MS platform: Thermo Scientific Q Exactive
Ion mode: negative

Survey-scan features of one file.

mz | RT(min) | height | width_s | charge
260.892 | 11.09 | 3.2e4 | 148 | -
96.939 | 11.14 | 6.1e4 | 6 | -
140.963 | 11.18 | 1.8e5 | 4 | -
98.974 | 11.22 | 5.8e4 | 9 | -
156.998 | 11.24 | 7.8e4 | 4 | -
97.001 | 11.24 | 6.7e4 | 9 | -
217.108 | 11.24 | 3.0e4 | 124 | -
104.021 | 11.26 | 6.7e4 | 172 | -
179.038 | 11.30 | 2.3e5 | 20 | -
227.101 | 11.30 | 9.8e4 | 39 | -
83.001 | 11.31 | 4.0e4 | 8 | -
141.071 | 11.34 | 1.6e5 | 5 | -
96.939 | 11.34 | 7.8e4 | 7 | -
105.955 | 11.34 | 4.5e4 | 30 | -
115.004 | 11.35 | 3.6e4 | 3 | -
146.102 | 11.36 | 1.9e5 | 33 | 1
98.974 | 11.36 | 4.5e4 | 3 | -
265.057 | 11.37 | 4.6e4 | 34 | -
156.998 | 11.38 | 8.3e4 | 26 | -
140.963 | 11.39 | 1.5e5 | 4 | -
98.974 | 11.39 | 4.9e4 | 3 | -
140.963 | 11.43 | 1.8e5 | 18 | -
83.001 | 11.43 | 4.5e4 | 29 | -
145.042 | 11.43 | 3.1e4 | 18 | -
120.987 | 11.43 | 2.9e4 | 45 | -
154.940 | 11.43 | 2.9e4 | 23 | -
98.974 | 11.45 | 5.2e4 | 7 | -
141.071 | 11.49 | 1.7e5 | 6 | -
115.004 | 11.51 | 3.7e4 | 9 | -
136.863 | 11.52 | 3.5e4 | 19 | -
105.955 | 11.57 | 3.7e4 | 8 | -
98.974 | 11.58 | 4.7e4 | 10 | -
140.963 | 11.67 | 1.8e5 | 6 | -
96.939 | 11.70 | 6.9e4 | 8 | -
105.955 | 11.71 | 4.1e4 | 8 | -
98.974 | 11.72 | 4.3e4 | 4 | -
141.071 | 11.74 | 1.8e5 | 12 | -
97.000 | 11.74 | 6.7e4 | 9 | -
83.049 | 11.74 | 4.4e4 | 30 | -
115.004 | 11.81 | 4.1e4 | 24 | -
98.974 | 11.81 | 3.8e4 | 4 | -
140.963 | 11.84 | 1.8e5 | 6 | -
96.939 | 11.84 | 6.5e4 | 8 | -
98.974 | 11.88 | 3.8e4 | 7 | -
105.955 | 11.88 | 3.8e4 | 4 | -
156.998 | 11.89 | 8.3e4 | 13 | -
156.998 | 11.93 | 7.9e4 | 4 | -
136.863 | 11.93 | 3.6e4 | 46 | -
140.963 | 11.94 | 1.7e5 | 4 | -
96.939 | 11.95 | 6.1e4 | 6 | -
96.939 | 11.96 | 5.6e4 | 11 | -
83.001 | 11.96 | 3.9e4 | 11 | -
140.964 | 11.97 | 1.7e5 | 5 | -
105.955 | 11.99 | 4.3e4 | 8 | -
98.974 | 11.99 | 3.5e4 | 6 | -
156.998 | 12.03 | 8.0e4 | 4 | -
140.963 | 12.04 | 1.2e5 | 5 | -
146.966 | 12.06 | 3.1e5 | 125 | -
156.998 | 12.07 | 8.1e4 | 3 | -
181.947 | 12.08 | 4.0e4 | 178 | -
141.071 | 12.10 | 1.8e5 | 13 | -
97.000 | 12.10 | 5.9e4 | 15 | -
83.049 | 12.10 | 4.5e4 | 16 | -
98.974 | 12.11 | 3.6e4 | 6 | -
156.998 | 12.14 | 8.9e4 | 9 | -
141.071 | 12.18 | 1.7e5 | 3 | -
105.955 | 12.18 | 4.2e4 | 4 | -
123.989 | 12.18 | 3.4e4 | 85 | -
98.974 | 12.19 | 3.3e4 | 6 | -
141.070 | 12.23 | 1.4e5 | 3 | -
83.001 | 12.25 | 4.6e4 | 12 | -
140.963 | 12.28 | 1.8e5 | 9 | -
96.939 | 12.28 | 6.3e4 | 12 | -
105.955 | 12.30 | 3.5e4 | 6 | -
277.129 | 12.31 | 5.2e4 | 206 | -
98.974 | 12.31 | 3.3e4 | 4 | -
156.999 | 12.34 | 8.4e4 | 8 | -
301.166 | 12.35 | 3.0e4 | 94 | -
141.071 | 12.36 | 1.9e5 | 6 | -
217.108 | 12.36 | 2.9e4 | 6 | -
105.955 | 12.39 | 4.3e4 | 6 | -
96.939 | 12.40 | 5.9e4 | 11 | -
83.001 | 12.40 | 4.3e4 | 7 | -
156.999 | 12.41 | 8.7e4 | 9 | -
273.134 | 12.41 | 3.3e4 | 204 | -
141.071 | 12.42 | 2.0e5 | 6 | -
97.000 | 12.42 | 6.9e4 | 20 | -
83.049 | 12.42 | 4.7e4 | 28 | -
245.103 | 12.42 | 4.0e4 | 204 | -
291.145 | 12.42 | 3.2e4 | 182 | -
121.072 | 12.43 | 3.0e4 | 30 | -
180.924 | 12.44 | 5.1e4 | 168 | -
143.916 | 12.45 | 1.4e5 | 50 | -
83.001 | 12.45 | 4.7e4 | 19 | -
217.108 | 12.45 | 2.9e4 | 4 | -
148.906 | 12.47 | 5.7e4 | 119 | -
231.087 | 12.47 | 5.1e4 | 176 | -
203.092 | 12.48 | 4.1e4 | 173 | -
84.022 | 12.48 | 2.9e4 | 236 | -
158.989 | 12.50 | 4.0e4 | 192 | -
